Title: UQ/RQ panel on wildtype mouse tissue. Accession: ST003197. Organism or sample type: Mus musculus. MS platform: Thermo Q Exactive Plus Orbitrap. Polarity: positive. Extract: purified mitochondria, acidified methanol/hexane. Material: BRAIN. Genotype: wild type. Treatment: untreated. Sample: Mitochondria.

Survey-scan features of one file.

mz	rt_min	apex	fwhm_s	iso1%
832.570	8.70	5.6e4	1	-
615.572	8.72	1.0e5	2	-
686.396	8.73	4.8e4	4	-
614.485	8.73	3.7e4	11	-
832.592	8.74	6.4e4	11	-
686.406	8.75	4.0e4	2	-
879.399	8.75	3.8e4	22	-
686.399	8.79	4.9e4	2	-
893.705	8.79	3.8e4	1	55
921.730	8.79	3.7e4	3	82
666.633	8.79	4.0e4	21	-
635.465	8.80	3.8e4	14	-
833.594	8.80	4.4e4	11	-
752.531	8.81	7.2e4	1	40
610.633	8.81	7.3e4	1	-
832.570	8.82	5.2e4	4	-
830.566	8.85	4.1e4	23	-
832.592	8.86	5.4e4	2	-
893.711	8.86	4.1e4	2	54
773.445	8.86	5.9e4	60	-
615.586	8.86	1.1e5	5	-
833.569	8.88	3.8e4	1	-
686.399	8.89	5.1e4	3	53
730.424	8.89	4.8e4	14	-
921.724	8.89	4.1e4	5	62
814.514	8.90	6.5e4	72	-
832.591	8.91	5.5e4	1	-
614.482	8.91	3.7e4	1	-
836.525	8.91	4.3e4	6	61
615.573	8.91	1.0e5	2	-
832.572	8.92	5.9e4	2	-
668.621	8.95	1.6e5	60	48
638.616	8.96	7.1e4	10	43
638.602	8.97	7.8e4	2	-
666.638	8.97	8.3e4	12	-
696.651	8.97	1.4e5	21	-
610.617	8.98	7.7e4	11	-
814.523	8.98	5.4e4	1	-
697.655	8.98	7.1e4	16	-
686.405	8.99	4.1e4	1	-
611.621	8.99	3.9e4	11	-
830.568	8.99	3.7e4	3	-
832.591	8.99	6.0e4	6	-
879.631	9.00	4.6e4	12	-
667.642	9.00	4.1e4	11	-
817.814	9.03	4.4e4	18	-
615.573	9.04	1.0e5	2	-
870.833	9.04	1.0e5	19	55
730.424	9.04	3.8e4	7	-
836.525	9.05	4.2e4	10	-
615.586	9.05	1.1e5	7	-
834.478	9.05	8.1e4	66	-
752.535	9.05	7.8e4	15	-
830.566	9.05	4.0e4	9	-
774.567	9.05	3.7e4	3	-
610.618	9.05	7.6e4	2	46
816.814	9.06	6.8e4	20	-
835.506	9.06	4.0e4	12	-
832.592	9.07	5.5e4	3	-
611.621	9.07	3.7e4	2	-
730.431	9.08	3.8e4	2	-
836.516	9.09	4.2e4	5	-
615.585	9.09	9.6e4	2	-
832.572	9.12	5.9e4	3	-
615.573	9.13	1.1e5	5	-
805.579	9.13	5.3e4	18	-
686.400	9.13	4.4e4	5	-
879.618	9.13	3.7e4	5	-
611.636	9.15	3.8e4	5	-
835.505	9.15	3.7e4	7	-
610.618	9.16	8.4e4	2	38
832.573	9.16	6.1e4	2	-
805.579	9.16	5.8e4	17	-
610.633	9.17	8.6e4	18	-
832.574	9.19	5.9e4	1	-
611.637	9.20	3.7e4	3	-
830.568	9.20	4.0e4	13	-
836.530	9.21	4.3e4	8	-
752.535	9.23	7.0e4	9	-
611.636	9.23	3.7e4	4	-
774.567	9.24	3.9e4	9	-
615.586	9.28	1.0e5	2	-
686.398	9.30	4.6e4	5	30
836.516	9.31	3.7e4	1	-
611.636	9.33	3.7e4	2	-
615.573	9.34	1.1e5	4	-
835.504	9.34	4.1e4	16	-
906.850	9.36	4.7e4	32	-
730.424	9.36	3.7e4	19	-
610.620	9.37	8.3e4	1	-
686.404	9.37	5.4e4	3	36
798.537	9.37	4.6e4	35	-
611.636	9.37	3.8e4	3	-
879.614	9.39	3.7e4	7	70
836.525	9.40	4.5e4	5	-
625.394	9.40	3.8e4	29	-
615.573	9.41	1.0e5	2	-
614.487	9.42	4.1e4	50	-
611.637	9.44	3.8e4	2	-
774.558	9.44	4.4e4	2	-
